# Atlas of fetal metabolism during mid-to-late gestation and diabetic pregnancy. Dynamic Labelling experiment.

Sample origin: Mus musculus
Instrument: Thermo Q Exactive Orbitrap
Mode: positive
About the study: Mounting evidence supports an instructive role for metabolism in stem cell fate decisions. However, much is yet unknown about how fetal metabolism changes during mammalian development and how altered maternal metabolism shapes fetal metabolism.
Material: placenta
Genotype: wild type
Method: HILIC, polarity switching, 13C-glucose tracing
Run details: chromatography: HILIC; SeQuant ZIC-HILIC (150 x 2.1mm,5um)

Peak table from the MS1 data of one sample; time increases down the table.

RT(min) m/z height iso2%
12.06 72.0813 3.8e4 -
12.06 128.0705 2.5e4 -
12.06 247.0424 9.9e3 -
12.12 297.0401 1.1e4 -
12.12 303.2129 6.8e3 -
12.12 337.0323 5.8e3 -
12.12 148.0602 5.6e3 -
12.12 124.9374 5.3e3 -
12.17 70.0641 1.1e4 -
12.17 139.1228 4.5e3 -
12.22 72.0813 3.9e4 -
12.22 180.9037 7.2e3 -
12.22 140.9583 5.1e3 -
12.28 175.1042 2.0e4 -
12.28 113.1092 9.8e3 -
12.28 187.1073 8.1e3 -
12.28 138.0547 7.9e3 -
12.28 180.1013 7.4e3 -
12.28 113.0962 5.8e3 -
12.28 137.0247 5.6e3 -
12.28 169.1335 5.6e3 -
12.28 163.0388 5.1e3 -
12.28 135.0763 5.0e3 -
12.28 140.1067 5.0e3 -
12.28 105.0700 4.3e3 -
12.28 113.1181 4.2e3 -
12.33 179.0897 8.3e4 -
12.33 157.1082 7.0e4 -
12.33 371.2115 4.8e4 -
12.33 213.0742 4.6e4 -
12.33 219.1083 4.4e4 -
12.33 114.1026 3.2e4 -
12.33 235.0562 3.0e4 -
12.33 393.1930 2.3e4 -
12.33 349.2295 2.3e4 -
12.33 241.0638 2.1e4 -
12.33 180.0735 1.8e4 -
12.33 259.0747 1.7e4 -
12.33 391.0512 1.2e4 -
12.33 325.0459 1.0e4 -
12.33 173.0919 9.3e3 -
12.33 317.0587 9.1e3 -
12.33 709.9315 7.0e3 -
12.33 317.9414 6.6e3 -
12.33 302.9161 4.4e3 -
12.33 172.1692 3.9e3 -
12.38 109.1013 5.3e4 -
12.38 70.0649 3.6e4 -
12.38 253.0957 3.0e4 -
12.38 175.1433 2.1e4 -
12.38 175.0908 1.4e4 -
12.38 131.1290 1.2e4 -
12.38 144.6049 1.1e4 -
12.38 87.0788 9.9e3 -
12.38 73.0642 9.1e3 -
12.38 175.1519 8.9e3 -
12.38 179.9900 8.3e3 -
12.38 183.1378 6.8e3 -
12.38 119.0854 6.6e3 -
12.38 175.3048 5.8e3 -
12.38 150.1123 5.4e3 -
12.38 508.0008 5.3e3 -
12.38 141.0656 4.9e3 -
12.38 139.0863 4.4e3 -
12.38 97.0763 4.2e3 -
12.44 95.0607 8.2e4 -
12.44 158.1173 8.6e3 -
12.44 73.0637 8.6e3 -
12.44 199.1436 5.9e3 -
12.44 166.1073 5.7e3 -
12.44 191.1637 5.6e3 -
12.44 153.0656 4.7e3 -
12.50 176.9611 7.8e3 -
12.50 155.9901 5.9e3 -
12.50 137.0707 5.5e3 -
12.50 117.0911 5.0e3 -
12.50 116.1070 4.4e3 -
12.50 120.1043 4.0e3 -
12.50 138.0660 4.0e3 -
12.50 380.8930 3.6e3 -
12.55 304.0652 7.3e4 -
12.55 366.0394 5.9e4 -
12.55 360.0316 3.5e4 -
12.55 276.0706 2.5e4 -
12.55 286.0548 2.4e4 -
12.55 388.0214 2.0e4 -
12.55 258.0602 1.4e4 -
12.55 115.9642 6.8e3 -
12.55 258.1094 6.7e3 -
12.55 282.2781 5.9e3 -
12.55 206.0891 4.3e3 -
12.60 193.1582 5.4e3 -
12.60 354.2092 4.5e3 -
12.60 227.1021 4.2e3 -
12.60 215.1020 4.0e3 -
12.60 305.8982 3.9e3 -
12.60 168.1383 3.5e3 -
12.65 114.0663 4.5e4 -
12.65 189.1254 3.6e4 -
12.65 400.2216 2.2e4 -
